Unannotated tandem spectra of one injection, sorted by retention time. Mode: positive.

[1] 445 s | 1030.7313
#MZ abundance
143.0093 7.9
143.1427 7.6
197.0933 9.1
202.1209 12.9
207.1316 7.4
248.1254 13.3
266.1395 12.9
300.2052 10.0
308.8462 8.5
317.1772 11.8
322.1841 7.2
329.2006 7.8
404.2053 8.3
422.2809 7.6
426.7877 7.4
456.3195 12.6
461.2932 8.1
513.2435 8.5
514.9899 7.9
516.3317 100.0
517.3323 39.6
519.1093 7.4
519.3486 7.2
521.3062 7.4
537.3907 10.7
537.4328 9.8
572.2992 8.3
962.0198 10.9

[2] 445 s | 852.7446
#MZ abundance
99.8503 17.7
115.0229 17.0
121.1058 19.1
126.1377 17.0
143.0171 100.0
161.0228 24.5
165.0611 16.2
188.1442 17.0
241.2399 15.2
243.9275 17.7
252.8734 15.5
261.9577 17.0
296.0437 15.2
330.2216 17.3
337.0844 15.2
337.1625 15.9
341.1939 16.6
343.2336 21.7
369.2010 16.2
375.1908 18.4
386.1801 19.5
464.3160 16.6
537.3980 42.2
538.4083 18.1
543.8607 15.9
743.4191 18.1
808.1411 17.0
809.0127 17.0

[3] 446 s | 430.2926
#MZ abundance
176.9509 30.2
190.9033 33.3
220.2014 26.4
225.1462 37.2
241.0884 34.1
255.1254 7.8
273.2350 33.3
313.2902 28.7
318.1705 38.0
322.9132 45.0
325.3282 34.1
427.3098 25.6
427.3404 100.0
428.3346 58.2

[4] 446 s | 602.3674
#MZ abundance
109.0988 18.8
145.0611 19.7
159.1143 16.8
207.1030 17.6
223.1469 22.1
226.1328 17.2
228.1395 17.6
234.1062 18.0
252.1269 19.7
256.1308 17.2
267.7816 19.3
274.1405 21.3
275.1102 16.8
275.1498 19.3
280.2075 18.8
339.1749 18.4
370.2112 18.4
382.2010 20.9
386.3679 18.4
412.2393 17.2
416.3429 17.2
418.2457 18.4
464.3717 18.0
466.3295 18.4
486.3050 16.8
537.3987 100.0
538.3955 36.5
602.3671 30.7

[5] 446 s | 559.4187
#MZ abundance
119.0833 32.2
184.8879 27.0
207.1001 17.1
237.9589 3.3
257.1481 18.4
282.2836 39.5
287.1699 16.4
301.2103 27.6
372.4241 3.3
389.8339 26.3
439.7834 11.2
473.3460 51.3
476.9405 10.5
477.2144 23.7
489.3866 16.4
493.3262 22.4
515.3919 21.7
541.2877 14.5
553.3516 7.2
556.5586 19.1
556.8826 28.3
559.4210 100.0

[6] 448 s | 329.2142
#MZ abundance
116.9520 34.8
118.9427 41.7
132.9441 43.5
134.9388 73.9
136.9377 100.0
139.0128 46.9
148.9267 37.4
162.9404 37.4
163.9327 40.0
164.9306 49.6
166.9329 36.5
168.9292 39.1
170.9868 44.3
180.9483 84.3
181.0354 47.8
198.9725 52.2
203.9614 36.5
216.9855 41.7
219.0009 58.3
220.9731 38.3
222.9710 40.0
222.9804 34.8
230.9861 38.3
236.9559 35.6
240.2633 39.1
261.0500 34.8
265.0365 33.9
273.0409 40.0

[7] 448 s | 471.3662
#MZ abundance
116.0562 6.3
135.0036 7.5
148.9315 6.9
172.1148 5.7
175.1288 3.8
195.7682 3.2
282.1163 6.0
283.1904 6.8
331.0538 3.9
341.6718 6.9
362.1902 8.4
395.0579 6.9
402.9773 8.4
403.4649 5.1
407.2275 5.3
419.2311 5.4
425.3456 6.0
425.4235 4.7
430.3804 3.9
468.3170 2.4
469.2694 4.8
469.5195 4.7
471.3658 100.0

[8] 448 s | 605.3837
#MZ abundance
123.0673 16.1
135.1193 15.4
163.1946 18.2
274.1536 20.4
283.2607 16.4
290.2201 13.9
310.3138 13.9
319.1830 13.6
348.0437 16.1
355.9073 13.9
398.3481 18.2
409.2675 16.1
411.3466 13.6
414.2702 13.6
437.3741 16.1
466.2047 18.6
491.2493 13.6
491.2930 19.6
492.3143 13.6
494.0071 21.1
521.3959 15.4
532.6345 14.3
537.0681 16.8
537.3939 100.0
538.3928 56.8
540.3618 15.7
543.3703 19.6
603.4146 31.1

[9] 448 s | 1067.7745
#MZ abundance
107.9708 7.4
175.9568 11.6
219.1717 8.5
344.1338 7.6
361.1493 9.7
434.4736 8.5
518.3646 9.7
520.2922 9.5
537.4059 7.9
537.4648 7.9
538.3875 15.3
539.3999 14.7
547.0858 8.7
548.3800 11.2
549.3389 8.7
550.3403 7.6
550.3979 8.5
551.3835 14.3
551.3945 10.1
552.4002 7.8
552.4389 8.7
553.2485 8.1
553.3732 100.0
553.4592 10.9
554.3720 46.3
555.3632 25.4
558.3762 7.9
816.3655 8.3

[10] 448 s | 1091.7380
#MZ abundance
97.1037 5.4
168.9421 5.8
222.1964 4.4
240.9587 11.2
242.9611 9.8
316.9078 4.4
348.3519 4.4
356.0950 5.6
357.1512 5.4
372.8619 5.1
409.1467 28.2
410.1526 6.8
411.1440 14.2
482.9225 5.3
503.0948 5.6
531.9055 4.7
537.3988 5.2
542.8027 5.3
568.8190 4.6
573.3278 4.9
575.9566 5.2
577.3359 100.0
578.3377 30.2
579.3343 60.2
580.3339 12.6
581.3367 6.3
582.3301 8.8
618.3776 5.1

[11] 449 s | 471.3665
#MZ abundance
116.0541 8.9
122.0957 10.8
172.1178 13.5
173.1093 8.2
183.0335 8.7
210.1099 10.4
248.1374 10.4
256.1502 5.2
262.8445 6.5
269.7264 6.5
329.1015 4.3
329.1737 5.9
337.1986 6.3
362.1905 9.5
372.0211 2.6
393.1617 6.9
418.2052 4.3
430.3106 6.9
432.8700 9.8
467.2241 4.3
471.3668 100.0

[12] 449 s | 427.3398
#MZ abundance
121.0752 13.5
144.9174 8.0
276.0255 2.5
310.0776 3.8
311.2505 6.0
311.3102 9.5
312.2977 10.7
313.0016 5.0
317.1278 11.5
353.2168 11.5
356.2268 6.0
358.1452 7.0
361.2101 12.7
379.2420 11.0
410.4473 11.0
427.3390 100.0

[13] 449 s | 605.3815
#MZ abundance
172.9235 13.9
178.1205 13.5
194.0568 12.5
207.1002 13.5
213.1558 13.2
224.1474 13.9
235.1154 13.2
245.8430 13.2
247.1273 12.5
297.2162 14.2
307.2046 17.0
326.2157 13.9
387.2801 12.8
388.2521 17.4
390.2704 12.8
469.4423 15.3
495.3089 13.9
522.4020 14.2
537.3901 100.0
538.4047 36.5
539.3898 19.8
539.4803 18.4
543.3760 16.3
544.3716 14.6
602.4588 13.9
603.2993 12.8
603.4096 27.8
603.4522 14.9

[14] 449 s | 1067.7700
#MZ abundance
125.1316 13.4
153.9229 12.8
157.0150 13.1
165.9984 12.1
222.9716 13.8
242.9339 14.4
265.9642 14.1
317.1065 12.8
393.2051 12.5
418.9381 13.1
435.2127 14.4
466.1793 13.1
537.3932 27.2
542.5018 13.4
543.8702 11.8
550.3579 14.4
551.4068 60.4
552.4166 20.0
552.4799 11.5
553.3018 11.5
553.3707 100.0
553.4452 11.8
554.3692 66.6
557.9966 11.8
559.2950 13.4
563.5628 13.1
615.2764 21.6
685.2900 14.1

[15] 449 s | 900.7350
#MZ abundance
97.0606 44.7
105.0705 38.6
107.0835 57.9
108.0909 39.5
108.1261 51.8
109.1013 52.6
116.1142 42.1
123.0365 39.5
151.1698 46.5
154.1205 39.5
173.1220 51.8
173.1293 43.0
175.1458 71.0
184.0797 50.9
184.8907 36.8
191.1367 41.2
193.1572 42.1
198.1829 53.5
228.1915 71.9
229.1569 38.6
306.0824 54.4
390.2901 43.0
390.3271 37.7
447.0550 38.6
537.3989 100.0
538.3961 68.4
539.4158 37.7
897.5992 37.7

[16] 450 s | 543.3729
#MZ abundance
154.9518 40.6
164.9352 100.0
167.0951 48.5
174.9999 47.5
180.9403 55.5
184.8880 46.5
192.9604 46.5
195.0145 43.6
195.9272 41.6
210.9734 56.4
218.2595 61.4
233.9906 40.6
234.9598 38.6
245.0105 39.6
247.0306 51.5
259.0507 39.6
260.9634 46.5
277.0482 44.6
283.2624 43.6
322.1235 37.6
329.1129 68.3
331.1332 44.6
333.0851 45.6
381.2602 42.6
401.1060 38.6
401.6842 48.5
540.3940 70.3
541.3969 89.1

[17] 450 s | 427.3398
#MZ abundance
134.9438 12.9
136.9324 9.7
151.1650 12.9
216.9825 11.0
241.1259 15.5
281.8863 5.8
306.9957 18.1
310.3491 11.9
311.3070 11.6
337.0419 13.2
343.2674 8.7
351.3233 10.6
371.1353 14.5
377.9065 7.1
404.4177 9.0
405.0183 8.1
405.2707 13.5
424.4151 6.1
425.4121 3.5
425.7159 9.7
427.3401 100.0

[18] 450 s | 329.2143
#MZ abundance
102.9657 46.1
116.9299 68.6
120.9251 100.0
121.0512 39.2
128.0653 39.2
137.9357 44.1
140.9911 41.2
144.8915 49.0
144.9344 84.3
148.9464 55.9
148.9780 62.7
153.0256 50.0
160.9172 39.2
160.9502 51.0
162.9401 53.9
180.9483 91.2
182.9448 48.0
194.9614 44.1
198.1260 41.2
220.9792 43.1
222.9929 39.2
224.9525 42.2
224.9854 40.2
230.9896 61.8
235.0027 39.2
240.2692 79.4
273.0447 46.1
284.1228 42.2

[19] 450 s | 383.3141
#MZ abundance
122.9704 20.6
144.0778 16.0
159.1195 18.0
241.0765 24.7
256.1601 9.8
289.1706 9.3
323.8873 10.3
324.3316 15.5
325.2104 12.9
340.3311 18.6
383.3184 100.0

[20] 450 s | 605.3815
#MZ abundance
137.1281 11.3
139.1140 8.4
147.1182 10.9
223.1469 8.4
252.1558 7.7
254.8811 7.9
267.8960 7.5
282.2773 10.6
285.1974 7.7
347.1909 9.3
387.3785 9.1
389.2061 8.1
406.2971 11.3
409.2626 9.7
432.2620 13.4
468.7747 9.5
506.1942 7.9
537.3351 8.6
537.3954 100.0
538.4022 38.7
539.3898 7.7
539.4232 11.1
541.6174 9.1
542.3494 10.6
543.3806 9.3
544.4064 8.1
603.3952 10.6
603.4526 10.0

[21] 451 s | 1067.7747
#MZ abundance
103.9435 11.0
173.8304 9.4
216.9268 8.7
265.9580 9.9
267.1473 13.6
291.0757 9.4
301.1168 10.1
314.1826 10.3
391.8294 9.9
404.7460 9.6
419.2320 8.5
430.4639 10.1
431.1661 10.6
432.0965 8.5
484.9681 8.9
537.3920 31.0
542.0899 9.2
551.4581 10.3
552.3970 23.5
553.3706 100.0
554.3731 31.0
554.4908 9.9
555.3763 17.4
556.3925 14.6
558.4205 8.9
624.1208 8.9
867.5393 10.1
1024.1050 10.8

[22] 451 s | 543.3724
#MZ abundance
144.9439 61.5
153.0256 57.7
160.9803 53.9
169.0563 65.4
178.9276 75.6
178.9504 57.7
180.9461 100.0
182.9459 64.1
186.9480 53.9
188.9839 52.6
207.9893 53.9
221.0028 51.3
222.9944 61.5
224.9925 51.3
247.0400 50.0
261.0421 93.6
273.0434 50.0
289.0667 59.0
291.0622 61.5
333.1232 57.7
347.1687 53.9
432.2454 55.1
491.1501 74.4
496.0051 57.7
539.3916 50.0
540.3989 56.4
541.2654 53.9
541.4083 55.1

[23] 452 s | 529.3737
#MZ abundance
105.0011 17.5
115.0213 16.3
116.0154 12.2
125.0914 10.6
143.0171 75.3
144.0155 17.1
161.0255 12.2
162.0854 15.6
185.1180 18.6
207.0657 7.6
229.2139 12.5
318.2237 13.3
373.2925 16.3
482.3847 8.0
483.3687 14.1
502.3987 12.5
526.2949 9.9
527.3939 14.5
529.3726 100.0

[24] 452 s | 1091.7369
#MZ abundance
124.9312 4.6
156.1457 4.6
184.8851 4.9
216.9088 4.6
218.9921 5.6
240.9185 5.7
240.9568 14.8
242.9703 8.8
316.3058 5.2
409.1440 36.1
410.1571 4.8
411.1459 12.4
411.2619 5.9
412.1342 4.9
412.1682 4.5
433.1637 9.3
439.1742 5.4
537.4095 5.5
572.3495 4.8
576.9459 4.8
577.3362 100.0
578.3345 33.3
579.1614 4.8
579.3332 43.8
580.3374 14.0
581.3347 8.4
584.3939 4.6
899.5892 4.5

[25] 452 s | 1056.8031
#MZ abundance
537.3952 84.0
538.3992 100.0
539.3979 56.2
540.4005 12.3

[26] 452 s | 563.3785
#MZ abundance
116.9843 38.7
125.0558 24.3
177.9955 4.5
217.0994 33.3
217.8596 28.8
222.9655 35.1
265.0948 40.6
280.2441 27.0
281.3046 29.7
353.1529 16.2
370.2149 32.4
398.7375 36.9
445.3646 30.6
450.7274 21.6
462.1740 36.9
462.9830 23.4
468.8341 9.0
501.3553 37.8
504.3366 15.3
505.3160 18.0
523.3611 48.7
544.9564 18.0
553.7028 8.1
560.3729 72.9
560.5190 38.7
561.4040 75.7
563.3720 100.0

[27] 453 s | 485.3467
#MZ abundance
111.1266 19.9
161.8573 22.6
254.1659 11.8
284.8001 14.5
340.2126 21.5
367.4052 18.8
372.3199 15.6
375.2713 18.3
399.1711 14.0
439.3489 21.0
471.2630 15.1
483.2851 13.4
485.3464 100.0

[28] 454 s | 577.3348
#MZ abundance
128.9200 20.8
143.0163 19.6
161.1238 17.9
164.9561 23.0
165.8776 11.5
168.9342 13.6
186.9583 13.6
199.1746 14.5
200.9509 13.2
206.2157 23.8
222.9476 15.3
224.9429 26.8
240.9555 100.0
241.9576 13.6
242.9484 19.6
242.9748 15.7
254.9789 16.6
257.1190 16.6
282.2732 19.2
369.2157 18.7
409.1501 33.2
459.3582 18.3
533.4070 13.2
542.3433 14.9
573.4083 12.3
574.4144 20.0
574.4907 16.2
575.3983 19.6

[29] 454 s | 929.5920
#MZ abundance
116.0528 35.4
143.0187 15.4
150.1239 22.8
172.1183 73.6
173.1116 14.2
214.1562 15.4
214.9929 16.3
221.1590 19.5
244.0764 16.3
277.0776 16.3
282.9691 15.9
390.8597 16.7
414.1281 15.4
415.1880 100.0
416.1878 35.4
417.1767 25.2
418.1968 14.6
421.2269 16.7
473.7333 17.1
497.1790 19.5
537.3924 50.4
538.4084 25.6
539.3857 16.7
539.4225 24.0
710.3735 14.6
923.9932 18.3
926.2875 14.6
926.6146 15.9

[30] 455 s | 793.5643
#MZ abundance
143.0142 12.6
169.9813 16.7
194.1123 14.9
223.0906 14.9
273.1071 19.8
278.2456 22.1
281.1147 21.6
289.0925 14.4
302.3335 13.5
329.2099 14.0
343.6839 16.7
365.1891 12.6
387.1237 14.9
387.1628 13.5
388.8564 18.9
530.8877 18.5
537.3641 12.6
537.4103 13.5
538.4165 27.0
538.8507 15.8
551.2614 13.5
591.4548 15.3
732.5470 14.9
736.5278 14.9
774.3683 23.4
791.5597 15.8
791.7277 18.5
793.5636 100.0

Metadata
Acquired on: maXis
Sample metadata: material: natural product library compound MLS001141389; run type: standard; method: Bruker maXis qTOF, positive ESI, C18 reversed phase LC-MS/MS
Project: NIH Natural Products Library
Accession: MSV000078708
